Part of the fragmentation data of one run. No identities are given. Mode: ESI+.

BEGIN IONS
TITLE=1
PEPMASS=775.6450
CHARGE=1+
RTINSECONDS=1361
184.0804 46
185.1438 8
186.1403 4
353.3319 3
378.4338 3
386.3945 8
392.4611 5
414.4055 4
511.3691 3
576.7886 4
606.6691 7
629.8989 3
632.5939 26
633.7463 19
634.6575 100
635.7653 6
650.7112 39
651.7028 57
652.5346 3
653.6459 3
677.6976 55
715.8591 7
716.9813 37
717.6451 89
731.5983 5
732.5685 7
733.5562 41
756.7841 6
END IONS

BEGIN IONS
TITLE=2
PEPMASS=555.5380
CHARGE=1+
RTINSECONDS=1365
165.0215 6
235.1776 7
264.2998 9
268.2811 85
269.3126 100
270.3070 6
282.3399 10
288.3582 9
309.1850 17
312.3607 8
314.1022 14
315.2070 13
323.2525 7
342.9612 6
373.3159 8
387.2465 20
387.9862 6
401.2641 6
468.4210 7
470.2215 6
510.1256 16
513.3542 6
519.3624 10
520.4669 9
525.0372 7
537.5765 93
538.4621 23
541.4398 10
END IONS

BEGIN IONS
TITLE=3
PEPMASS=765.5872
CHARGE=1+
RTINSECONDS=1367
262.2501 79
263.2590 17
264.2751 4
340.3898 4
386.2616 9
499.3383 3
572.5927 4
584.5751 100
585.6257 55
586.6395 14
587.6778 8
602.5488 37
603.6158 23
623.5575 6
624.6422 4
641.6194 36
721.5637 99
722.5580 60
END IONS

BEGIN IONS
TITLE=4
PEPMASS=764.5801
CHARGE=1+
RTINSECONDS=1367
95.0861 3
109.1017 2
120.9667 9
145.9983 2
164.0092 16
184.0743 12
185.0782 3
250.2543 11
262.2543 100
264.2697 5
279.2695 3
280.2649 10
340.3594 2
481.2711 4
584.5793 3
586.5950 4
601.5590 5
602.5894 3
623.5400 6
639.5931 3
721.5177 15
END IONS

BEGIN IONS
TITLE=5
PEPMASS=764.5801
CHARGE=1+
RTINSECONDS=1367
184.0520 7
262.2594 65
264.2895 3
280.3166 2
340.4060 3
386.2789 4
499.2764 2
572.6801 5
584.5974 87
586.6537 14
601.7808 5
602.6414 31
623.6923 6
639.6625 10
640.6886 3
641.6186 4
721.5244 100
746.6618 2
END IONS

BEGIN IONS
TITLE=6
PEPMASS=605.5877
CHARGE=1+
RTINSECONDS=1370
299.2646 71
300.2444 2
341.3772 5
346.3785 67
569.6548 7
570.5872 100
588.5220 89
END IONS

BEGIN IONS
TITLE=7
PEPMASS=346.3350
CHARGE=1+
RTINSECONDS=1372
81.0654 8
83.0415 5
85.0799 3
86.0696 3
93.0367 5
96.0587 6
97.0923 10
100.0594 5
107.1453 3
111.0991 5
114.1147 3
121.0558 22
122.0674 3
125.1401 3
129.1478 3
130.0854 3
135.0768 21
136.0985 4
139.1039 5
140.1493 3
149.0814 14
150.1948 5
158.1479 6
163.1780 6
172.1678 8
254.3021 52
271.3381 12
272.3028 100
END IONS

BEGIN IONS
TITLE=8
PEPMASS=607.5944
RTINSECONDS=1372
94.0336 3
95.0856 6
101.8705 3
149.1322 3
150.0027 3
194.9094 3
214.8063 3
230.1404 4
262.2576 3
270.2371 4
271.0259 3
297.7484 4
308.0011 3
316.2115 3
319.6940 3
339.3190 3
361.1520 3
439.2045 10
471.2377 4
495.2683 100
551.3319 68
END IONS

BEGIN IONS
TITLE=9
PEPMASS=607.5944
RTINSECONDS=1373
299.2162 23
300.2408 35
301.2486 27
341.3770 2
342.3518 5
346.3460 19
347.3145 32
348.3429 27
495.2809 11
537.2875 3
551.2830 100
552.0953 4
570.5941 6
571.7417 9
572.5870 97
589.3900 11
590.5491 87
END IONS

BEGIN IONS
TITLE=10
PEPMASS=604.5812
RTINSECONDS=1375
264.2032 31
282.3104 4
299.2399 85
305.3407 3
306.3350 2
321.2416 2
345.3593 78
346.0669 3
347.3651 6
361.3806 5
569.5493 100
574.6172 5
585.7579 3
586.6562 42
587.5801 87
END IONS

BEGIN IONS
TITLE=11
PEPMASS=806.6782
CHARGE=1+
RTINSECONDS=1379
294.3630 5
385.2308 3
386.2827 7
387.2488 5
389.3414 3
392.2810 100
415.3012 53
418.2766 8
420.3185 13
421.3213 21
422.3030 9
497.3680 9
538.4117 2
551.4224 4
665.6331 6
748.5497 4
763.6445 3
788.5845 24
806.6767 14
END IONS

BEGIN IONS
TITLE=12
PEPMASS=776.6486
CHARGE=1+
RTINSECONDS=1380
184.0228 96
185.0382 19
186.0287 6
414.2958 8
465.3740 2
483.3382 5
635.6633 13
653.6034 7
733.5394 100
END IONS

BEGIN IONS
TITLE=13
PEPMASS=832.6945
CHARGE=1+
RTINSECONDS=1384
184.0935 9
320.3530 3
390.3167 4
415.4464 36
418.3302 95
447.3609 4
448.4823 4
464.3677 3
492.5042 23
493.5667 10
523.3574 14
535.5114 3
551.5760 4
565.5860 4
591.5387 3
647.7751 38
691.6938 100
730.0236 3
731.6709 6
772.7036 18
773.6338 34
774.6616 61
775.8922 4
789.6749 9
796.6006 6
799.7952 3
813.7303 3
814.7601 14
END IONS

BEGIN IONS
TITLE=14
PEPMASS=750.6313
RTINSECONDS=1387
184.0744 100
184.0983 2
185.0779 26
186.0786 11
750.6412 3
END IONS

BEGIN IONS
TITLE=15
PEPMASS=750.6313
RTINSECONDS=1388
184.0531 100
185.0678 32
186.0743 13
END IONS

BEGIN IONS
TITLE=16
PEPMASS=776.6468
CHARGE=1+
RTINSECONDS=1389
184.0770 100
185.0625 24
186.0612 5
776.6524 5
END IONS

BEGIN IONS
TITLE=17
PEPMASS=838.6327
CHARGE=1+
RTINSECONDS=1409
146.9826 100
184.0741 2
467.2558 4
633.5849 43
653.6075 7
654.6105 24
655.5652 70
778.6032 11
779.5587 25
838.6349 10
END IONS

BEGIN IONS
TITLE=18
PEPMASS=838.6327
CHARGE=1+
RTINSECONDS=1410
655.6656 13
777.8255 4
778.8712 26
779.9170 100
END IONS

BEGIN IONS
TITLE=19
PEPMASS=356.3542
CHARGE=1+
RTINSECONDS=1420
97.0938 3
151.1832 15
198.1827 4
238.2849 7
249.2557 14
256.1696 13
266.2237 6
268.1984 15
311.3116 14
312.3054 12
326.1997 12
356.3492 100
END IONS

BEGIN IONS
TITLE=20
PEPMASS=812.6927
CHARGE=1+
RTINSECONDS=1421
120.9670 6
135.0465 3
146.9829 15
158.0852 4
183.9113 4
184.0745 100
207.8174 4
207.9999 27
264.2710 6
265.2742 12
324.0028 4
349.3907 4
356.3428 7
452.3988 3
453.3645 4
463.9302 4
568.1488 6
605.5527 9
607.5850 4
629.5726 7
634.6177 4
635.6464 4
639.5555 3
644.8423 4
753.5726 13
768.5887 4
END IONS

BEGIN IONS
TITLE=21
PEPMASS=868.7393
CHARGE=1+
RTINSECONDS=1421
184.0201 20
207.9338 3
463.2102 4
528.2455 8
564.4266 2
630.0715 2
630.7402 16
648.4964 10
661.6821 3
781.4995 3
792.6583 100
808.8394 8
809.7520 9
810.6435 44
811.7344 2
825.5364 3
END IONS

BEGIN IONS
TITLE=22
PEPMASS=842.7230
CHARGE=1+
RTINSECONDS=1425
183.9703 19
604.5636 18
622.5051 7
766.5583 100
782.7542 4
784.0241 21
784.6785 29
799.6528 3
END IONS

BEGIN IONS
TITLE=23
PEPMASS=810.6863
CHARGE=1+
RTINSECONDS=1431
95.0857 3
109.1020 5
120.9667 10
133.0865 9
146.9826 100
164.0089 17
184.0746 35
185.0776 4
207.9986 11
247.2077 3
262.2545 24
264.2711 5
280.2665 4
290.2651 3
291.2336 4
417.3377 4
418.3433 5
419.3468 4
467.2537 4
605.5657 23
626.5887 24
627.5256 13
627.6068 57
647.6066 15
669.5836 17
750.5855 9
751.5767 61
767.5687 4
END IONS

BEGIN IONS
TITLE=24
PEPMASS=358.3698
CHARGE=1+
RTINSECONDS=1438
87.0669 6
87.9857 6
106.1030 16
123.9760 5
177.1995 3
235.1950 8
266.2696 9
268.1141 12
284.2542 8
297.3155 7
298.3532 5
312.2900 4
315.3200 3
317.1261 3
339.4103 36
340.3681 100
341.2921 25
342.0626 3
345.1567 3
END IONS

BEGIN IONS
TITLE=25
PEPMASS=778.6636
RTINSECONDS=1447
184.0509 2
184.0746 100
185.0782 24
186.0789 9
END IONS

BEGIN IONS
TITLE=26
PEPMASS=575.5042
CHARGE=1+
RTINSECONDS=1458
121.1407 2
135.1209 3
149.1359 3
165.1060 3
219.2145 4
237.2007 15
238.2006 3
247.3036 5
263.1595 2
265.2270 11
309.3620 3
313.1872 3
319.3032 4
321.3459 4
323.1653 5
333.2651 2
391.3214 2
485.4579 2
493.3303 3
500.5548 3
501.5230 3
503.0327 2
515.4366 5
517.2314 2
552.9854 2
557.1338 6
557.7395 5
575.5001 100
END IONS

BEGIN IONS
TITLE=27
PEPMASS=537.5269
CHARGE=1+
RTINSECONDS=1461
99.0857 13
111.1013 2
113.0639 13
123.1383 9
125.1568 3
127.0696 19
141.1886 33
151.1923 7
165.1578 5
169.1302 20
193.2064 3
239.1599 24
257.2884 9
263.2815 48
280.0894 6
281.2351 100
297.2987 59
313.3598 3
END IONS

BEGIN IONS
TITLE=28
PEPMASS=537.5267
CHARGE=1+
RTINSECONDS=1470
113.1332 13
123.1487 9
125.1441 6
127.1042 15
137.0844 3
151.1567 3
155.1276 28
165.1301 4
179.1933 3
180.8938 3
193.2371 3
224.1295 4
225.2486 37
229.2469 2
239.1815 28
257.2076 7
280.0790 4
281.2459 100
282.3470 10
297.2726 40
309.3865 4
504.0641 5
518.6903 2
519.5363 12
520.3159 5
END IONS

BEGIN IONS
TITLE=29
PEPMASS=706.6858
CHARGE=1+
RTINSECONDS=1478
181.1201 12
184.0766 39
342.3785 4
356.2798 32
357.2088 11
385.2871 4
410.1936 4
420.3212 11
449.3616 11
453.2153 6
454.1897 7
551.5409 11
565.4785 17
579.5635 13
580.2990 61
581.4531 8
603.5544 6
605.7490 5
630.6612 100
646.7419 27
648.5612 40
660.1780 8
660.8675 3
673.2214 8
675.7636 26
676.4394 5
688.6995 20
689.5960 5
END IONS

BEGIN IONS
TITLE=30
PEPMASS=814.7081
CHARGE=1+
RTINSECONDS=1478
184.0745 100
185.0770 8
210.7640 3
243.9574 3
253.2713 6
264.2699 34
265.2742 29
266.2751 4
270.2201 3
329.6543 3
340.2708 4
372.9663 4
379.7867 4
392.2372 4
400.9371 4
535.1393 3
549.9375 4
578.9105 3
614.7758 3
615.6447 3
670.2339 4
696.2002 4
810.8177 4
END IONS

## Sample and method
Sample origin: Homo sapiens
Acquired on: LTQ Orbitrap Velos
Study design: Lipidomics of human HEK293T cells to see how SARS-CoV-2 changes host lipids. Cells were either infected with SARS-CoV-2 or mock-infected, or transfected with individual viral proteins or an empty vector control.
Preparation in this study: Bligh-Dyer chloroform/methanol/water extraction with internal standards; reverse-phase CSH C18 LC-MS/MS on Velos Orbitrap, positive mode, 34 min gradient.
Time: 48 h
Treatment: viral protein S plasmid
Material: cells
Strain: HEK293T
Data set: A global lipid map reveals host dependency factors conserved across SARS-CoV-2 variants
